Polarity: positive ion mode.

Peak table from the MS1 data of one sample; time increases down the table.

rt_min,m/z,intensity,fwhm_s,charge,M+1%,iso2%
17.41,671.631,9.6e1,3,-,-,-
17.41,721.661,7.2e1,5,-,-,-
17.41,838.826,6.0e1,4,-,-,-
17.41,482.461,5.9e1,5,-,-,-
17.42,566.900,9.4e1,4,-,-,-
17.42,573.510,7.2e1,10,-,-,-
17.42,705.717,6.7e1,4,-,-,-
17.42,469.925,6.0e1,12,-,-,-
17.42,518.474,5.7e1,6,-,-,-
17.42,147.936,3.4e1,9,-,-,-
17.42,938.765,3.2e1,4,-,-,-
17.42,491.440,3.2e1,6,-,-,-
17.42,341.267,2.7e1,4,-,-,-
17.43,670.637,9.9e1,3,-,-,-
17.43,549.511,9.1e1,7,-,-,-
17.43,456.453,2.5e1,4,-,-,-
17.44,716.705,9.7e1,13,-,-,-
17.44,558.500,7.4e1,5,-,-,-
17.44,760.783,6.3e1,2,-,-,-
17.44,605.902,4.9e1,5,-,-,-
17.44,497.488,3.8e1,5,-,-,-
17.44,759.763,3.0e1,5,-,-,-
17.44,841.832,2.2e1,7,-,-,-
17.44,625.634,9.4e1,6,-,-,-
17.44,601.543,8.8e1,9,-,-,-
17.44,766.697,3.7e1,5,-,-,-
17.45,600.550,1.0e2,4,-,-,-
17.45,539.534,9.8e1,6,-,-,-
17.45,687.671,8.9e1,6,-,-,-
17.45,720.720,8.2e1,5,-,-,-
17.45,741.692,4.0e1,5,-,-,-
17.46,765.710,4.8e1,5,-,-,-
17.46,530.466,4.6e1,6,-,-,-
17.47,615.547,8.3e1,3,-,-,-
17.48,708.709,9.9e1,4,-,-,-
17.48,634.876,8.9e1,4,-,-,-
17.48,643.587,8.5e1,3,-,-,-
17.48,715.689,7.5e1,6,-,-,-
17.48,587.539,7.5e1,11,-,-,-
17.48,763.512,3.9e1,5,-,-,-
17.49,589.542,1.0e2,5,-,-,-
17.49,406.344,5.6e1,3,-,-,-
17.49,477.399,2.4e1,3,-,-,-
17.50,508.491,9.8e1,7,-,-,-
17.50,537.517,8.3e1,11,-,-,-
17.50,575.526,9.5e1,6,-,-,-
17.50,498.906,9.4e1,8,-,-,-
17.50,496.483,7.9e1,4,-,-,-
17.50,673.916,3.9e1,5,-,-,-
17.50,499.491,3.5e1,6,-,-,-
17.50,452.442,2.1e1,5,-,-,-
17.51,728.698,8.8e1,4,-,-,-
17.51,494.475,8.4e1,11,-,-,-
17.51,838.844,7.1e1,6,-,-,-
17.51,518.465,6.2e1,4,-,-,-
17.51,768.697,3.3e1,5,-,-,-
17.52,527.529,5.8e1,5,-,-,-
17.52,763.806,2.7e1,5,-,-,-
17.53,691.687,1.0e2,3,-,-,-
17.53,699.650,8.6e1,4,-,-,-
17.53,532.482,7.1e1,3,-,-,-
17.53,766.727,4.4e1,6,-,-,-
17.53,449.360,2.3e1,5,-,-,-
17.54,549.517,9.7e1,8,-,-,-
17.54,551.528,8.9e1,5,-,-,-
17.54,523.502,7.8e1,12,-,-,-
17.54,667.677,5.7e1,5,-,-,-
17.54,544.488,5.7e1,3,-,-,-
17.54,484.482,4.7e1,5,-,-,-
17.54,585.558,3.9e1,4,-,-,-
17.55,565.551,1.1e2,3,-,-,-
17.55,684.638,9.5e1,11,-,-,-
17.55,512.516,9.0e1,6,-,-,-
17.55,518.476,5.8e1,5,-,-,-
17.55,464.444,3.8e1,4,-,-,-
17.55,709.739,3.6e1,6,-,-,-
17.55,655.606,8.6e1,6,-,-,-
17.55,561.508,8.1e1,5,-,-,-
17.55,713.672,7.4e1,11,-,-,-
17.55,547.495,6.6e1,6,-,-,-
17.55,406.335,5.5e1,5,-,-,-
17.55,483.481,3.7e1,5,-,-,-
17.56,681.660,9.3e1,5,-,-,-
17.56,615.558,8.9e1,4,-,-,-
17.56,586.546,8.5e1,5,-,-,-
17.56,519.472,5.4e1,4,-,-,-
17.56,727.685,5.3e1,7,-,-,-
17.56,492.452,4.9e1,8,-,-,-
17.56,186.154,2.8e1,4,-,-,-
17.57,663.654,1.1e2,4,-,-,-
17.57,589.556,1.0e2,6,-,-,-
17.57,553.545,9.5e1,7,-,-,-
17.57,597.604,8.7e1,6,-,-,-
17.57,399.325,4.2e1,3,-,-,-
17.58,535.504,6.2e1,6,-,-,-
17.58,728.699,6.0e1,4,-,-,-
17.58,555.579,5.9e1,8,-,-,-
17.58,102.090,2.5e1,2,-,-,-
17.58,555.439,2.2e1,4,-,-,-
17.58,136.025,2.1e1,3,-,-,-
